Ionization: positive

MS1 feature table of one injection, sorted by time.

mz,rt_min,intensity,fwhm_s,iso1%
355.280,17.24,2.7e1,10,-
559.490,17.24,2.7e1,5,-
518.461,17.24,2.3e1,10,-
517.449,17.24,1.9e1,5,-
766.733,17.24,1.8e1,4,-
676.651,17.25,8.0e1,10,-
611.614,17.25,3.8e1,4,-
583.592,17.25,3.8e1,16,-
549.509,17.25,3.7e1,4,-
722.708,17.25,3.7e1,3,-
570.594,17.25,3.4e1,3,-
544.480,17.25,2.7e1,12,-
146.979,17.25,2.7e1,34,-
492.435,17.25,2.5e1,9,-
537.908,17.25,2.3e1,7,-
516.437,17.25,1.8e1,6,-
839.636,17.25,1.6e1,6,-
564.543,17.26,7.7e1,15,-
628.577,17.26,4.7e1,5,-
714.674,17.26,4.5e1,19,-
546.489,17.26,3.9e1,5,-
498.497,17.26,3.0e1,13,-
801.531,17.26,2.0e1,4,-
507.451,17.26,1.9e1,2,-
674.643,17.27,7.4e1,17,53
680.694,17.27,6.2e1,4,-
443.321,17.27,6.0e1,18,-
524.506,17.27,6.0e1,6,-
628.566,17.27,5.7e1,24,-
718.688,17.27,5.4e1,16,-
656.597,17.27,5.2e1,15,-
522.499,17.27,4.9e1,3,-
663.653,17.27,4.9e1,3,-
539.528,17.27,4.3e1,7,-
641.571,17.27,4.1e1,4,-
551.526,17.27,3.9e1,3,-
575.407,17.27,3.4e1,5,-
669.604,17.27,3.4e1,10,-
496.480,17.27,3.2e1,13,-
509.472,17.27,2.4e1,3,-
